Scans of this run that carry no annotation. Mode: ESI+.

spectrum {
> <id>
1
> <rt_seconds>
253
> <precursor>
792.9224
m/z,интенсивность (%)
337.2497,19
338.2520,7
462.2659,100
463.2677,27
464.2669,13
480.2765,59
481.2812,22
482.2811,6
498.2916,21
499.2911,8
500.2129,17
501.2100,5
516.2977,6
518.2237,5
520.2721,8
538.2783,21
539.2868,6
554.2501,6
}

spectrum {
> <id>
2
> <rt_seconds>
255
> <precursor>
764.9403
m/z,интенсивность (%)
309.2582,6
319.2436,3
337.2534,19
338.2565,6
355.2625,14
373.2754,4
462.2631,72
463.2681,23
464.2646,11
480.2776,100
481.2801,29
482.2770,12
498.1764,3
498.2875,89
499.2907,25
500.2968,7
516.2961,8
520.2631,4
}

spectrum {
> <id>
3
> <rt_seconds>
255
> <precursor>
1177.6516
m/z,интенсивность (%)
337.2505,11
462.2662,82
463.2689,21
464.2848,100
465.2839,40
466.2527,6
466.2862,9
480.2776,70
481.2828,22
482.2935,53
483.2952,16
498.2853,61
499.2908,16
500.3012,81
501.3094,23
516.3038,29
517.3120,9
1015.6142,10
}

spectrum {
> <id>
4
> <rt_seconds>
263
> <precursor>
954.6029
m/z,интенсивность (%)
464.2804,100
465.2844,29
466.2830,8
482.2923,38
483.2956,14
484.2925,3
500.3023,28
501.3047,8
}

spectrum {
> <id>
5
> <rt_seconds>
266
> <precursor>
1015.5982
m/z,интенсивность (%)
337.2511,7
339.2692,4
462.2666,47
463.2695,13
464.2809,100
465.2845,32
466.2845,9
480.2774,21
481.2793,6
482.2915,24
483.2953,6
498.2878,12
500.3028,22
501.3048,7
504.2722,4
516.2955,5
522.2845,17
523.2870,6
}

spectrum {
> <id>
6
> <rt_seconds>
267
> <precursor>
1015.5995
m/z,интенсивность (%)
337.2508,8
339.2628,4
462.2650,50
463.2702,14
464.2799,100
465.2841,30
466.2827,9
480.2768,21
481.2780,6
482.2890,23
483.2933,7
498.2851,11
500.3026,22
501.3058,5
504.2765,6
516.2952,5
522.2841,18
523.2917,6
}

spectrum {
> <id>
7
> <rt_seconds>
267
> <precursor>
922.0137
m/z,интенсивность (%)
302.1427,1
339.2630,2
403.1860,1
464.2086,3
464.2821,30
465.2855,8
466.2747,2
482.2833,4
483.2639,2
483.3063,1
500.2969,4
501.3195,1
677.9944,2
789.9980,2
922.0141,100
}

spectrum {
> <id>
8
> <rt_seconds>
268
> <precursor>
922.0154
m/z,интенсивность (%)
229.1975,1
337.2326,1
339.2687,3
353.2462,2
371.2562,1
462.2615,1
464.1490,2
464.2788,26
465.2841,9
466.2796,3
482.2236,1
482.2916,4
500.2966,4
501.2732,1
501.3188,1
677.9821,2
789.9931,4
922.0127,100
}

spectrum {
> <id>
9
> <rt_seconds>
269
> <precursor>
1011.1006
m/z,интенсивность (%)
462.2644,15
464.2806,100
465.2844,30
466.2834,9
480.2788,16
482.2929,49
483.2939,14
498.2880,16
500.3026,87
501.3067,28
502.2998,7
516.2999,8
522.2861,59
523.2885,18
524.2831,6
999.6049,15
1000.6055,9
1001.6108,6
}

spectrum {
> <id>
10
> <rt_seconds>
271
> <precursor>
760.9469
m/z,интенсивность (%)
339.2681,6
397.2695,6
462.2689,7
464.2804,100
465.2845,30
466.2816,8
482.2933,16
483.2978,4
486.2567,7
500.3027,11
501.3010,4
504.2760,20
505.2754,7
522.2840,60
523.2874,21
524.2859,8
}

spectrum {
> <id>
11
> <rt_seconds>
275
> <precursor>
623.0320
m/z,интенсивность (%)
289.9445,8
290.9286,5
291.9366,5
331.9540,12
351.9592,10
353.9542,5
393.9687,25
413.9758,13
415.9724,14
455.9881,21
457.9805,5
475.9922,25
477.9890,40
478.9864,5
540.0064,100
541.0087,12
558.0165,34
623.0323,91
}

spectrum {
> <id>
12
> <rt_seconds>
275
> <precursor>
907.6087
m/z,интенсивность (%)
337.2502,9
339.2656,4
354.2776,31
355.2808,11
372.2884,27
373.2894,7
390.2997,7
408.3104,12
464.2806,100
465.2835,32
466.2810,9
482.2935,16
483.2947,6
500.3018,13
501.3084,6
}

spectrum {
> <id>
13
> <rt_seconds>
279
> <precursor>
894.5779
m/z,интенсивность (%)
215.1777,3
339.2668,7
340.2739,3
464.2813,100
465.1991,4
465.2807,35
466.2807,11
467.2703,3
482.2874,9
483.2924,5
500.3170,4
501.3144,5
}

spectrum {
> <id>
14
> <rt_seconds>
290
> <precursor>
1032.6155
m/z,интенсивность (%)
339.2712,3
462.2682,6
464.2802,100
465.2849,31
466.2841,7
480.2791,4
482.2945,24
483.2942,6
500.3030,24
501.3076,6
}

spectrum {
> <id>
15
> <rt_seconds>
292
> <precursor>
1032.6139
m/z,интенсивность (%)
462.2611,7
464.2810,100
465.2851,33
466.2838,9
479.2809,3
480.2823,5
482.2920,25
483.2999,7
498.2820,4
500.3050,23
501.2969,6
}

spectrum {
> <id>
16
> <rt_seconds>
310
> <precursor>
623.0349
m/z,интенсивность (%)
269.9375,5
289.9436,7
291.9383,6
329.9565,5
331.9510,12
351.9607,8
353.9547,5
393.9707,22
413.9743,17
415.9724,18
455.9881,21
457.9755,5
475.9950,21
477.9888,40
540.0077,90
541.0126,10
558.0174,32
623.0331,100
}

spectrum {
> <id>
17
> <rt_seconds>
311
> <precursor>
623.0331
m/z,интенсивность (%)
287.9426,6
289.9421,5
329.9613,5
331.9518,10
351.9606,10
353.9459,5
393.9680,17
413.9754,16
415.9719,15
455.9851,18
457.9842,6
475.9954,22
477.9907,43
478.9869,5
540.0049,100
541.0109,11
558.0167,34
623.0290,91
}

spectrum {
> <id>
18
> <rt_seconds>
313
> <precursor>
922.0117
m/z,интенсивность (%)
109.1021,5
149.0919,3
184.0785,7
253.2020,3
351.2875,5
351.3163,4
363.3033,15
369.3189,5
381.3152,14
387.3286,3
399.3114,7
417.3366,6
462.2693,6
465.2679,5
467.2783,3
544.2704,4
555.2590,3
922.0130,100
}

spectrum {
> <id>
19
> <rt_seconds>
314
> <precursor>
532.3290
m/z,интенсивность (%)
109.1023,62
161.1331,36
184.0736,45
199.1455,23
201.1625,24
213.1656,27
227.1808,24
253.1960,28
255.2122,28
281.2215,31
337.2530,43
363.3026,100
364.3024,28
381.3140,97
382.3131,29
399.3242,39
417.3331,28
462.2668,71
}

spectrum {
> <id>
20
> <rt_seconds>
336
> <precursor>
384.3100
m/z,интенсивность (%)
119.0851,29
121.1005,29
135.1126,24
147.1197,20
149.1310,24
157.0989,29
161.1309,28
184.0710,100
199.1528,24
201.1587,20
213.1306,19
213.1617,22
241.2129,20
253.2078,20
254.2008,26
325.2336,23
365.3109,23
384.3120,71
}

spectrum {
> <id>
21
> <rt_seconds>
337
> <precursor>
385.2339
m/z,интенсивность (%)
107.0826,22
109.0988,14
121.1011,16
124.9973,16
144.1014,11
145.1002,16
145.1153,13
147.1185,20
173.1110,11
184.0735,100
187.1497,27
199.1438,12
213.1602,15
216.1785,13
241.1904,12
255.2055,25
325.2367,12
365.3190,18
}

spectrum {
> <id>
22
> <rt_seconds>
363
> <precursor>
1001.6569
m/z,интенсивность (%)
104.1064,14
184.0729,31
482.3607,4
504.3431,6
522.3532,100
523.3580,30
524.3611,4
}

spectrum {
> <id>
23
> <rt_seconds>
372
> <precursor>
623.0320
m/z,интенсивность (%)
184.0724,48
269.9344,6
290.9264,7
311.9416,5
331.9533,8
351.9567,11
393.9660,20
413.9727,18
415.9569,12
455.9832,18
475.9890,20
476.9900,6
477.9893,37
478.9787,7
540.0052,100
541.0101,10
558.0170,29
623.0315,89
}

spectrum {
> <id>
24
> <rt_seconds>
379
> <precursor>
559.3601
m/z,интенсивность (%)
104.1038,14
124.9994,14
141.0178,11
146.9819,9
159.1204,16
161.1317,13
184.0723,100
185.0781,9
213.1536,12
215.1698,11
227.1736,20
229.1951,15
255.2111,10
283.2487,9
365.3202,64
366.3187,20
499.2773,56
500.2724,20
}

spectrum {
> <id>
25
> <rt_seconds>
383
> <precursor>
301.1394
m/z,интенсивность (%)
136.9319,10
145.1030,11
172.9558,21
190.9617,59
208.9769,9
210.9723,9
225.0475,10
228.9792,29
246.9825,9
266.9960,31
268.0045,8
281.0508,13
283.0304,69
284.0300,12
285.0139,12
286.0085,9
299.0621,100
301.1395,11
}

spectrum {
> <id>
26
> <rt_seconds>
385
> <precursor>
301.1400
m/z,интенсивность (%)
104.1064,22
112.9973,12
124.9963,10
131.0053,11
131.0873,12
145.1007,47
149.0134,14
167.0244,18
180.9527,10
184.0726,100
190.9628,32
198.9699,9
216.9780,30
228.9794,26
244.0223,11
283.0367,12
299.0594,33
299.1995,16
}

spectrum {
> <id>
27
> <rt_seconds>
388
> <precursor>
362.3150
m/z,интенсивность (%)
109.0985,2
110.0712,2
112.0562,1
124.0537,1
126.0368,1
126.0646,4
138.0623,4
139.0377,1
139.0726,12
140.0784,2
152.0758,2
176.9982,1
184.0662,2
292.2341,2
292.2973,7
320.2858,2
334.3158,3
362.3123,100
}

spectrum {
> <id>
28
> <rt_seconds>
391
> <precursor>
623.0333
m/z,интенсивность (%)
151.0758,6
175.0744,9
184.0730,100
185.0764,5
217.0865,8
289.9410,6
329.9556,7
331.9579,7
393.9736,14
413.9663,8
415.9726,9
455.9880,12
475.9880,12
477.9897,29
540.0054,70
541.0124,12
558.0159,27
623.0321,68
}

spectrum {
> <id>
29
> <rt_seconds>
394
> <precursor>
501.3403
m/z,интенсивность (%)
121.1011,21
135.1152,23
149.1323,28
153.1262,10
159.0288,50
160.0329,14
163.1520,19
177.0380,19
177.1639,13
181.1515,13
184.0713,100
185.0721,9
205.2010,10
247.2384,28
265.2503,39
266.2575,13
283.2612,24
464.2798,13
}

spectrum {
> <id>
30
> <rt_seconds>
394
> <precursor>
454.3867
m/z,интенсивность (%)
119.0832,5
121.1067,5
124.9823,5
125.0013,5
135.0791,5
144.0993,18
149.1194,5
159.1254,5
163.1395,5
177.0960,6
184.0731,100
185.0814,5
191.0505,7
234.1510,5
313.2676,10
339.2421,5
395.3088,9
454.3876,68
}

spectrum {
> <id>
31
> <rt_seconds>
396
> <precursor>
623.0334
m/z,интенсивность (%)
184.0716,53
269.9350,9
289.9478,12
291.9341,7
331.9522,17
351.9619,13
353.9481,6
393.9668,35
413.9758,15
415.9727,14
455.9850,20
457.9799,7
475.9948,24
477.9897,48
540.0052,96
541.0054,12
558.0167,33
623.0308,100
}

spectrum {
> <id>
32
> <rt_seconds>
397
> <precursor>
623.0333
m/z,интенсивность (%)
184.0727,45
289.9449,11
331.9485,12
351.9589,12
373.9477,8
393.9692,30
395.9681,7
413.9767,12
415.9767,13
455.9887,21
457.9835,6
475.9945,26
477.9876,41
478.9733,9
540.0075,95
541.0066,12
558.0150,38
623.0363,100
}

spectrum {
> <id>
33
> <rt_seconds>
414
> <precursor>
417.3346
m/z,интенсивность (%)
109.0989,14
124.9975,20
133.1019,16
145.1001,19
159.1187,18
171.1175,22
184.0730,100
185.1328,12
197.1334,14
201.1660,13
213.1623,27
231.1741,18
241.1955,12
255.2092,16
344.9712,11
364.2898,11
381.3080,28
417.3294,18
}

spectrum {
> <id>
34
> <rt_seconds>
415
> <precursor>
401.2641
m/z,интенсивность (%)
116.0730,5
119.0846,5
125.0020,6
125.0995,6
145.0997,5
147.1170,11
175.1453,4
184.0714,100
185.0789,11
192.9034,4
213.1568,4
287.2057,5
311.2936,9
314.2564,5
381.3105,6
399.3013,5
399.3884,5
401.2685,5
}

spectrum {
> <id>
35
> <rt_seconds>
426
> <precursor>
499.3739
m/z,интенсивность (%)
104.1074,5
124.9947,3
126.0226,3
184.0731,58
185.0779,5
208.0617,2
313.2773,2
464.2644,4
496.3388,3
499.3737,100
}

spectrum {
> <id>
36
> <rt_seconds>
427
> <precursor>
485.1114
m/z,интенсивность (%)
184.0730,52
185.0766,7
223.0638,12
224.0623,11
225.0439,17
226.0443,9
227.0374,29
263.0425,12
287.0049,5
299.0606,11
300.0582,11
301.0574,28
302.0531,7
319.1071,20
357.0692,5
375.1685,20
445.2436,6
485.1100,100
}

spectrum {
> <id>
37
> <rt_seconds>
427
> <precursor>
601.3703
m/z,интенсивность (%)
140.0677,9
175.1509,7
184.0711,56
199.0208,29
213.1635,5
217.0317,100
218.0336,7
271.2311,6
367.2879,6
367.3323,6
368.3369,9
407.3254,12
408.3293,7
425.3373,88
426.2889,5
426.3432,29
427.3396,9
601.3646,57
}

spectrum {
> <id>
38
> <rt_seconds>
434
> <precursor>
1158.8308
m/z,интенсивность (%)
146.9833,11
184.0733,38
621.4797,28
622.4911,7
745.4787,43
746.4805,18
747.4767,6
754.5353,9
772.4852,5
780.5617,10
804.5492,100
805.5514,51
806.5569,18
807.5663,6
830.5541,9
830.6075,5
831.5694,5
832.5768,4
}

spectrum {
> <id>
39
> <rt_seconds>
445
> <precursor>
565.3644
m/z,интенсивность (%)
128.0702,2
184.0729,21
185.0775,2
238.1445,2
361.1823,2
368.2018,2
435.3026,5
436.2980,3
463.2932,2
464.2884,2
478.3329,2
491.3004,2
492.2281,2
547.3137,4
548.3505,2
548.3850,3
563.3576,2
565.3613,100
}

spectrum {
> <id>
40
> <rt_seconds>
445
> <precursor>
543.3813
m/z,интенсивность (%)
132.0487,12
136.0612,5
136.0767,5
142.0779,6
149.0753,29
163.1128,5
184.0726,100
185.0732,9
205.9715,5
243.0371,5
247.2368,5
265.2505,5
294.2763,7
336.2878,21
485.2395,6
485.2701,7
525.3654,10
526.3620,6
}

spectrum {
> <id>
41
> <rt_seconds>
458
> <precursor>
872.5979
m/z,интенсивность (%)
184.0726,23
689.5330,100
690.5351,43
691.5390,12
813.5251,79
814.5296,38
815.5320,9
872.5985,60
}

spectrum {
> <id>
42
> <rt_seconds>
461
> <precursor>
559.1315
m/z,интенсивность (%)
184.0697,2
223.0646,7
224.0637,2
225.0395,6
226.0471,3
227.0400,5
285.0121,3
286.0069,3
287.0055,3
299.0627,3
300.0573,5
301.0554,6
302.0526,1
355.0657,2
356.0523,2
357.0628,6
358.0697,3
559.1288,100
}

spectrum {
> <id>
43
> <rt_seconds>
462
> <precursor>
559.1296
m/z,интенсивность (%)
167.0524,2
184.0757,3
223.0626,5
224.0638,4
225.0432,8
226.0401,5
227.0417,6
285.0047,6
286.0039,2
287.0051,5
299.0641,4
300.0595,4
301.0577,8
302.0552,4
305.0213,2
357.0684,8
358.0654,4
559.1300,100
}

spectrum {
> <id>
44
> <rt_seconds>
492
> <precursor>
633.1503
m/z,интенсивность (%)
184.0739,4
223.0626,5
224.0710,2
225.0429,2
226.0445,1
227.0444,1
285.0090,3
287.0099,2
299.0557,3
300.0661,4
301.0406,2
301.0635,4
355.0602,2
356.0806,3
357.0618,4
361.0252,3
372.0811,1
633.1474,100
}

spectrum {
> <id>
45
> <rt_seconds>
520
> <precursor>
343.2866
m/z,интенсивность (%)
109.0846,4
118.9822,3
125.0027,7
184.0733,100
185.0674,4
236.2368,10
244.2113,3
256.2499,4
264.2665,57
265.2572,7
341.2199,3
}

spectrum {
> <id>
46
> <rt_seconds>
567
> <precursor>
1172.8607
m/z,интенсивность (%)
184.0729,68
597.4812,13
721.4859,17
758.5730,28
759.5829,10
780.4211,9
780.5567,100
781.5567,45
782.5653,31
784.5172,8
804.5118,26
804.5596,20
805.5469,10
806.5696,22
808.5681,10
809.5887,10
828.5590,9
830.5592,12
}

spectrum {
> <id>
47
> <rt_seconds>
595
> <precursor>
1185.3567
m/z,интенсивность (%)
146.9807,22
184.0721,94
597.4975,15
721.4767,34
722.4477,13
745.4807,9
747.4890,23
758.5712,15
771.5009,11
780.5541,100
781.5594,50
782.5739,26
804.5349,16
806.5754,40
807.5584,24
808.5845,12
830.5676,39
831.5695,21
}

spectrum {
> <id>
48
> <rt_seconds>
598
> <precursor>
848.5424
m/z,интенсивность (%)
109.0917,8
146.9810,80
164.9940,8
184.0746,48
265.2478,8
441.2250,8
575.5065,17
597.4171,13
597.4787,83
598.4353,12
598.4875,24
721.4752,69
722.4816,27
723.4956,8
780.4620,13
780.5560,100
781.5541,34
782.5653,18
}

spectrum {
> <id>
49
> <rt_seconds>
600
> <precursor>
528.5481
m/z,интенсивность (%)
152.2063,4
528.5441,100
}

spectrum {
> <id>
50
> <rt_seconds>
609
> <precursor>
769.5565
m/z,интенсивность (%)
146.9798,7
184.0724,100
185.0802,4
339.2742,4
597.4800,5
601.5188,12
602.5156,5
625.5140,15
626.5178,10
721.4781,5
758.5650,10
759.5778,6
766.5389,4
}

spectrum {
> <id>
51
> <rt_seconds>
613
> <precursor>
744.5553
m/z,интенсивность (%)
146.9860,4
170.0550,4
184.0735,100
185.0750,5
313.2585,3
575.5027,11
576.4968,3
601.5159,13
602.5135,4
}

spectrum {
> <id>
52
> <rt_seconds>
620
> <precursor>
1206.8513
m/z,интенсивность (%)
623.4985,8
721.4859,8
758.5682,14
759.5628,8
780.5614,100
781.5624,33
782.5093,9
782.5757,19
784.5385,7
804.5641,12
806.4089,7
806.4995,9
806.5693,57
807.5585,14
808.5718,13
830.5714,12
831.5848,7
848.5302,7
}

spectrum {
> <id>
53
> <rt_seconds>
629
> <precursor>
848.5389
m/z,интенсивность (%)
146.9400,7
146.9825,100
184.0728,24
465.2426,8
575.5101,25
576.5067,8
597.4871,53
598.4825,31
599.5019,7
721.4802,44
722.4831,21
723.4883,11
780.3115,6
780.5441,76
781.4608,7
781.5535,37
782.4795,7
782.5593,10
}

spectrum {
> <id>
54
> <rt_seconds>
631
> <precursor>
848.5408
m/z,интенсивность (%)
146.9815,100
164.9987,9
184.0691,18
478.3210,6
575.4615,10
575.5073,23
597.4824,56
598.3884,6
598.4802,28
599.4871,8
721.4866,59
722.4780,27
723.4935,8
780.3793,6
780.5504,99
781.4182,6
781.5592,56
782.5422,16
}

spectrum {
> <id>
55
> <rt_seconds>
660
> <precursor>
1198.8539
m/z,интенсивность (%)
184.0722,25
623.5165,10
747.4894,17
780.5481,52
781.5568,35
782.5005,13
782.5688,16
784.5637,11
804.5247,9
805.5148,9
806.4667,15
806.5734,100
807.5542,45
808.5801,19
830.5484,23
831.5651,16
832.5844,11
856.5492,12
}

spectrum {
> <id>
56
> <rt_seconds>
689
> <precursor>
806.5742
m/z,интенсивность (%)
146.9827,100
164.9940,5
184.0743,72
185.0795,3
465.2447,5
601.5251,31
602.5256,12
623.5052,71
624.5083,32
625.5125,8
747.5001,47
748.5052,20
749.5129,5
806.5740,55
}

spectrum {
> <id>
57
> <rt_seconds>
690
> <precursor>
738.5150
m/z,интенсивность (%)
120.9668,26
135.1165,14
145.9972,11
161.1358,9
163.1446,10
164.0093,92
184.0739,45
185.0810,9
186.0861,12
239.2371,9
247.2386,12
575.5139,30
597.4819,30
598.4209,11
598.5001,19
601.5164,100
695.4575,12
696.4768,13
}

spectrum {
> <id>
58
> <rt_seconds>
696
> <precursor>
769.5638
m/z,интенсивность (%)
146.9813,16
184.0736,100
585.4852,11
586.4939,5
625.5131,7
626.5333,3
709.4828,10
710.4774,5
711.4957,3
}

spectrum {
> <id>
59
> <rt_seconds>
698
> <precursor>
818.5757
m/z,интенсивность (%)
146.9804,21
184.0737,100
185.0760,6
635.5059,19
636.5128,5
759.5067,12
760.5400,4
818.5688,11
}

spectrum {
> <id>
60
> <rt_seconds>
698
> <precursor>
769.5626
m/z,интенсивность (%)
146.9827,14
184.0739,100
185.0750,5
563.5040,3
585.4804,6
625.5165,5
626.5306,3
709.4701,8
721.4884,3
758.5712,5
769.5623,12
}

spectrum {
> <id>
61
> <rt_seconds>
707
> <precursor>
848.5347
m/z,интенсивность (%)
146.9818,100
164.9938,14
184.0688,23
575.4996,21
597.3129,8
597.4995,36
598.4765,16
661.5089,9
662.5270,14
721.3955,9
721.4796,47
722.4854,10
780.5586,54
781.5505,38
782.5364,14
782.5810,8
785.5130,9
786.5453,9
}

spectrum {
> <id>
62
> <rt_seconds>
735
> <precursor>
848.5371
m/z,интенсивность (%)
146.9806,88
164.9900,6
184.0711,6
575.5012,18
576.5043,7
577.5175,12
597.4814,53
598.4874,21
599.4971,30
600.5005,10
721.4744,60
722.4803,22
723.4913,38
724.4969,14
780.5492,100
781.5530,47
782.5646,76
783.5688,29
}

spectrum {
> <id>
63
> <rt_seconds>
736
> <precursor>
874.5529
m/z,интенсивность (%)
146.9801,66
184.0747,5
226.9507,14
362.9302,5
430.9112,6
601.5142,19
602.5218,8
623.4965,49
624.5016,27
625.5058,10
747.4914,53
748.4934,26
749.4990,11
780.5560,9
806.5645,100
807.5681,42
808.5737,21
809.5807,6
}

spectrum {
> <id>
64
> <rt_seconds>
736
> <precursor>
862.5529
m/z,интенсивность (%)
146.9816,100
184.0720,19
226.9495,11
589.5177,20
611.4988,53
612.5011,23
623.4947,11
675.5291,14
676.5335,16
735.4949,60
736.4952,21
780.5510,9
794.5654,96
795.5742,41
796.5706,13
800.5280,10
806.5612,18
859.5924,11
}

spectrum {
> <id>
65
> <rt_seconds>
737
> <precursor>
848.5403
m/z,интенсивность (%)
146.9811,94
164.9908,6
575.5043,17
576.5065,8
577.5162,17
597.4847,50
598.4889,18
599.4999,32
600.5048,13
721.4808,55
722.4828,24
723.4916,49
724.4968,14
780.5526,97
781.5559,42
782.5665,100
783.5701,38
784.5761,7
}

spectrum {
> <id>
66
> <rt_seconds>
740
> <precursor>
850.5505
m/z,интенсивность (%)
146.9809,100
184.0732,12
575.5029,16
577.5170,20
578.5189,7
597.4800,38
598.4858,17
599.4990,43
600.5001,17
721.4713,35
722.4832,18
723.4927,57
724.4958,21
780.5507,63
781.5594,30
782.5647,93
783.5707,40
784.5690,11
}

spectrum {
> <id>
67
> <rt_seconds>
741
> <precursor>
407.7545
m/z,интенсивность (%)
124.9990,36
163.0153,57
181.0284,20
184.0709,53
189.0007,22
191.0016,14
203.0159,17
255.0670,14
333.1511,44
335.1669,100
336.1642,20
337.1826,38
347.1859,16
351.1625,19
353.1750,38
354.1766,17
355.1924,91
356.1945,16
}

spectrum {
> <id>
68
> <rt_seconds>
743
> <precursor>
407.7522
m/z,интенсивность (%)
125.0021,38
163.0138,66
181.0270,32
184.0741,79
185.0102,15
189.0063,33
255.0667,16
327.1616,14
333.1491,35
334.1600,21
335.1660,100
336.1661,25
337.1895,38
351.1572,18
353.1750,40
354.1806,23
355.1928,96
356.1953,20
}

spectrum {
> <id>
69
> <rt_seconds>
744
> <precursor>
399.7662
m/z,интенсивность (%)
124.9988,9
163.0164,30
181.0237,12
184.0732,11
216.9780,7
313.2013,7
319.1928,23
320.1908,6
321.2093,10
331.2107,22
337.1259,5
337.2027,100
338.2081,23
339.2180,98
340.2217,19
341.1895,7
355.2053,13
357.2276,32
}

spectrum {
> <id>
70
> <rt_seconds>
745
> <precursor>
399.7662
m/z,интенсивность (%)
125.0001,11
163.0151,21
181.0260,5
184.0731,13
216.9711,5
313.2053,8
319.1921,18
321.2084,11
331.2134,27
332.2220,6
337.2031,100
338.2054,21
339.2168,79
340.2188,17
355.2160,14
357.2289,31
358.2323,6
360.2118,5
}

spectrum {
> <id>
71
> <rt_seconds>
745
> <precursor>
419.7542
m/z,интенсивность (%)
163.0145,31
181.0257,12
184.0746,40
189.0058,12
321.2065,24
331.2161,24
333.1517,13
335.1621,31
336.1652,9
337.1785,11
337.2101,18
339.2191,100
340.2227,31
355.1922,23
357.2313,28
358.2369,14
361.1696,11
363.2116,9
}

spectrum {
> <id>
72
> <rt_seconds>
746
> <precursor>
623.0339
m/z,интенсивность (%)
184.0721,7
287.9489,9
289.9412,11
311.9466,6
331.9472,10
351.9582,12
393.9660,28
413.9763,20
415.9711,25
455.9903,21
457.9825,10
475.9988,24
477.9873,38
540.0086,100
541.0106,20
558.0094,37
559.0159,8
623.0319,100
}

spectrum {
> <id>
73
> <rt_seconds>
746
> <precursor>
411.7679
m/z,интенсивность (%)
125.0004,19
163.0154,36
184.0698,23
216.9737,12
317.1786,12
319.1933,27
321.2104,10
325.2032,9
335.1722,20
337.2041,100
338.2069,21
339.2173,59
340.2249,9
343.1927,14
345.2111,35
355.2108,14
357.2232,17
363.2212,32
}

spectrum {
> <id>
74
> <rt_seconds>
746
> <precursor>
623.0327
m/z,интенсивность (%)
269.9374,7
289.9421,7
331.9529,12
351.9608,8
353.9547,9
393.9676,21
395.9628,7
413.9712,10
415.9645,12
455.9878,21
457.9846,7
475.9958,21
477.9859,30
478.9737,7
540.0067,100
541.0084,12
558.0137,27
623.0314,98
}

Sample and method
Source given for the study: animalia
Mass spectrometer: maXis
Preparation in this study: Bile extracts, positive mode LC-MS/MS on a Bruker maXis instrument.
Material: bile
Method: positive mode LC-MS/MS, maXis
Study: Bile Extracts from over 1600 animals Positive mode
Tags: Bile Acids, Animals, Bile Salts
Accession: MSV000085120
